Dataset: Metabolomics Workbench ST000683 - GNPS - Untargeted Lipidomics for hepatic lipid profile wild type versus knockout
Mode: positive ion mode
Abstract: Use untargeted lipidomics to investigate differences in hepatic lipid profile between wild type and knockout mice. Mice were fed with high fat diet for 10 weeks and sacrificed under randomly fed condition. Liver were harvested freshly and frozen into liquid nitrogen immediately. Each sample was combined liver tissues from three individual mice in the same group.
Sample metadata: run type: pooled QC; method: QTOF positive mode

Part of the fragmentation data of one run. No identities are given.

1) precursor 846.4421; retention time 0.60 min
main peaks at m/z 415.210 432.236.
other peaks at m/z 119.086 135.081 281.138 295.117 397.200 846.438.

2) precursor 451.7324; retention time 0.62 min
main peaks at m/z 435.162.
other peaks at m/z 399.328.

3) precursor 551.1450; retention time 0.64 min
main peaks at m/z 453.166.
other peaks at m/z 137.070 551.137.

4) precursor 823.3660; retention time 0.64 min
main peaks at m/z 437.192 823.364.
other peaks at m/z 409.162 453.165.

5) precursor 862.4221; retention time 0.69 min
main peaks at m/z 415.211 431.207 432.237 862.435.
other peaks at m/z 119.086 133.065 135.081 279.122 281.142 297.132 416.216 417.218 429.227 430.234 433.243 448.232 454.166.

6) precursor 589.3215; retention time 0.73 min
main peaks at m/z 175.119 589.321.
other peaks at m/z 529.164.

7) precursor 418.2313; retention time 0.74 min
main peaks at m/z 119.086 120.089.
other peaks at m/z 107.086 121.093 122.096 133.064 134.068 135.079 136.084 137.087 249.114 267.129 283.145 284.145 383.280 400.196 400.216 401.184.

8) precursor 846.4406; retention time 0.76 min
main peaks at m/z 415.211 432.238.
other peaks at m/z 119.086 135.081 281.139 295.117 397.201 846.441.

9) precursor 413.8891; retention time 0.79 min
main peaks at m/z 119.085 263.126 397.199.
other peaks at m/z 107.085 111.045 129.054 133.064 134.067 135.079 159.117 171.114 199.113 207.101 217.123 247.130 261.110 279.121 280.127.

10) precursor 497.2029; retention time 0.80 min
main peaks at m/z 363.129 437.191 497.199.
other peaks at m/z 101.108 119.086 139.024 143.019 155.018 157.035 169.035 185.027 211.045 217.069 229.054 273.098 303.116 377.122 480.181.

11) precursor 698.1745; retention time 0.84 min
main peaks at m/z 638.158 698.179.
other peaks at m/z 521.140 594.168 656.170.

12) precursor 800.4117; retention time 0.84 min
main peaks at m/z 369.182 386.210 415.211 432.237 800.416.
other peaks at m/z 119.085 281.142 295.118 313.120 616.174 617.181 740.134.

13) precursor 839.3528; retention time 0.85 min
main peaks at m/z 425.147 453.163 839.357.
other peaks at m/z 423.161 424.163 425.238 454.169 455.169 616.167 803.297.

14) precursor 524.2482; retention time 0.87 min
main peaks at m/z 451.164.
other peaks at m/z 331.130 377.090 383.257 387.198 395.102 433.155 507.222.

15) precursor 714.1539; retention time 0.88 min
main peaks at m/z 654.130 714.152.
other peaks at m/z 537.110 610.143 672.142.

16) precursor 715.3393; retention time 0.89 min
main peaks at m/z 437.193 655.131.
other peaks at m/z 301.141 538.120 611.145 616.175 654.126 656.128 673.146 715.344.

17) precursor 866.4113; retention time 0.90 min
main peaks at m/z 453.167 866.402.
other peaks at m/z 435.171 437.191 438.197 451.152 451.208 452.153 452.212 454.172 579.530 616.168 654.125 806.193.

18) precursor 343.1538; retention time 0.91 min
main peaks at m/z 105.034 163.075.
other peaks at m/z 240.986 241.991 255.115 282.974 301.131 302.144 327.077.

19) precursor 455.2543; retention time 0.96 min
main peaks at m/z 455.254.
other peaks at m/z 59.063 119.086 395.142 438.221.

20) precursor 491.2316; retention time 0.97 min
main peaks at m/z 491.230.
other peaks at m/z 59.063 119.084 213.130 230.250 321.164 349.163 371.018 371.077 409.178 431.084 431.188 431.318 432.233 456.358 489.675.

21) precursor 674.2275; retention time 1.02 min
main peaks at m/z 614.180 616.175.
other peaks at m/z 555.166 674.222.

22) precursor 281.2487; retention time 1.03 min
main peaks at m/z 149.023 150.026 151.028.
other peaks at m/z 57.073 81.071 121.027 122.031 123.032 123.116 133.065 135.080 137.100 147.113 205.083 206.089 207.090 245.224 281.250.

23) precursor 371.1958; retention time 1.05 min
main peaks at m/z 59.063 268.263 371.193.
other peaks at m/z 95.086 119.087 129.058 133.065 157.098 159.120 175.011 185.131 203.153 221.154 231.080 289.186 293.184 315.130 353.232.

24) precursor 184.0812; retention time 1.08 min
main peaks at m/z 82.999 101.009 124.024 143.055.
other peaks at m/z 59.060 84.081 86.098 101.108 111.003 119.020 124.997 125.108 142.037 143.017 161.072.

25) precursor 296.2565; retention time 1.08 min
main peaks at m/z 149.023 279.159.
other peaks at m/z 121.028 205.086 296.255.

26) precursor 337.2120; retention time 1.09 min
main peaks at m/z 59.063 337.213.
other peaks at m/z 119.089 133.063 144.092 159.117 187.111 254.146 276.989 279.092.

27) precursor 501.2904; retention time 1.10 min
main peaks at m/z 501.291.
other peaks at m/z 59.062 102.130 103.135 198.129 240.101 256.963 324.289 325.281 359.255 360.261 397.185 415.198 419.193 440.963 441.195 442.285 484.228.

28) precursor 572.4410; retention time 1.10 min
main peaks at m/z 572.434.
other peaks at m/z 89.061 133.084 175.101 175.112 177.108 184.072 185.076 186.078 221.136 229.217 273.244 274.274 415.254 554.330 555.380 555.407 555.498.

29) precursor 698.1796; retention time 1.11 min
main peaks at m/z 638.158 698.179.
other peaks at m/z 498.146 521.136 594.168 656.167.

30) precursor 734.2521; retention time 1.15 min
main peaks at m/z 616.174.
other peaks at m/z 674.227 734.246.

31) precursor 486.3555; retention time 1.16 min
main peaks at m/z 88.113 486.359.
other peaks at m/z 71.068 133.072 134.090 335.189 393.744 399.249 433.354 468.367 469.250 469.365.

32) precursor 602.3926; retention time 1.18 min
main peaks at m/z 184.073 544.339.
other peaks at m/z 526.327 602.390.

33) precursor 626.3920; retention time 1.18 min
main peaks at m/z 184.073 568.339.
other peaks at m/z 550.328 626.389.

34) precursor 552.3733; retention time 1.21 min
main peaks at m/z 494.322.
other peaks at m/z 184.073 274.272 476.307 552.369.

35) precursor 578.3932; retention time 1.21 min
main peaks at m/z 184.073 520.340.
other peaks at m/z 502.329 578.393.

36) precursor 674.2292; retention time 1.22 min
main peaks at m/z 614.180 616.175 674.227.
other peaks at m/z 557.163.

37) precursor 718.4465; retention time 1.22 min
main peaks at m/z 184.073 544.340 718.451.
other peaks at m/z 526.329 616.174 617.182.

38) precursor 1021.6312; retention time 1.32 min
main peaks at m/z 520.339 1021.621.
other peaks at m/z 184.072 544.339.

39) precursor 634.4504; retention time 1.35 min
main peaks at m/z 617.179 634.449.
other peaks at m/z 133.086 177.112 247.209 291.232 335.259 491.285 498.141 499.155 556.151 557.160 558.167 561.153 572.183 574.266 616.166 617.426.

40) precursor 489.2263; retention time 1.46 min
main peaks at m/z 489.226.
other peaks at m/z 59.063 105.069 249.110 347.192 369.164 375.120 392.352 409.369 416.221 429.163 429.218 431.145 431.181 446.234 472.259 472.287 472.362.

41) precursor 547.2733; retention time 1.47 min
main peaks at m/z 184.073 185.076.
other peaks at m/z 125.000 529.346 530.375 547.276.

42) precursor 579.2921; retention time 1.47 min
main peaks at m/z 301.142 521.344.
other peaks at m/z 184.074 520.340 562.286 579.289.

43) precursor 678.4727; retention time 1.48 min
main peaks at m/z 618.183.
other peaks at m/z 559.168 616.180 617.180 661.446 678.479.

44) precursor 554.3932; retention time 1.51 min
main peaks at m/z 496.339.
other peaks at m/z 184.073 478.329 554.391.

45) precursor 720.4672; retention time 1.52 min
main peaks at m/z 546.354 616.177 720.467.
other peaks at m/z 184.073 528.343 618.165 618.190 660.145 674.227.

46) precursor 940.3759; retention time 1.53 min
main peaks at m/z 518.329 638.158 940.388.
other peaks at m/z 175.120 496.350 519.306 519.346 568.334 594.152 594.192 616.179 617.189 661.399 662.144 662.180 674.230 880.513 937.868.

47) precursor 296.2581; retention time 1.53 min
main peaks at m/z 149.023.
other peaks at m/z 121.028 205.086 279.158 296.259.

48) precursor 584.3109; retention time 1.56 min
main peaks at m/z 497.341 584.311.
other peaks at m/z 104.108 162.952 184.073 363.282 421.229 478.317 479.326 479.353 496.338 524.313 524.333 525.234.

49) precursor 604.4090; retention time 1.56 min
main peaks at m/z 546.355.
other peaks at m/z 184.073 528.347 544.333 604.407.

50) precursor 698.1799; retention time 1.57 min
main peaks at m/z 638.161 698.183.
other peaks at m/z 521.139 594.168 656.170.

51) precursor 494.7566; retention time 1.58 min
main peaks at m/z 184.071 375.166 431.189 432.194 476.319 477.219 478.320.
other peaks at m/z 86.098 105.112 136.933 240.102 449.173 473.277.

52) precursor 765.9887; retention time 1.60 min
main peaks at m/z 518.318.
other peaks at m/z 459.247 519.324 765.983.

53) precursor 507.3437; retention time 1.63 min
main peaks at m/z 104.108 459.244 462.282 478.331 496.341.
other peaks at m/z 184.072 195.057 240.101 313.276 342.185 415.211 419.261 463.279 477.787 479.329 497.339 498.319 498.825.

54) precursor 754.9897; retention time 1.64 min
main peaks at m/z 496.338 518.319 754.989.
other peaks at m/z 104.107 184.072 459.247 478.328 497.342 507.320 519.328 522.355 598.269.

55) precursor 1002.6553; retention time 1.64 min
main peaks at m/z 1002.655.
other peaks at m/z 104.108 184.073 459.246 478.326 496.338 497.342 510.356 518.315 616.168 674.226 754.985 755.494 910.542 991.671 992.673 999.464 999.955.

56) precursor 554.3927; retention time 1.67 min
main peaks at m/z 496.340.
other peaks at m/z 104.108 184.074 478.330 554.393.

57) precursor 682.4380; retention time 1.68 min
main peaks at m/z 518.317 682.432.
other peaks at m/z 104.108 184.074 203.010 206.054 262.080 390.195 459.245 462.287 496.341 518.815 519.311 605.277 605.302 622.188 632.394 665.468.

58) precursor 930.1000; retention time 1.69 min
main peaks at m/z 518.321 765.982 766.485 930.104.
other peaks at m/z 104.107 459.249 476.269 477.280 519.325 616.178 617.184 618.183 675.234 757.394 870.527 870.560 910.547 924.580.

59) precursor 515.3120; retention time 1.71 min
main peaks at m/z 515.311.
other peaks at m/z 86.098 104.107 162.946 184.071 240.099 295.192 313.274 316.951 431.190 475.207 476.771 478.260 478.327 479.327 485.777 486.279 513.678.

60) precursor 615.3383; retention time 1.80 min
main peaks at m/z 133.086 415.254 416.259 615.345.
other peaks at m/z 59.062 89.061 134.089 177.112 221.140 265.165 372.240 556.170 557.152 557.175 598.450 598.473 613.204 613.521.
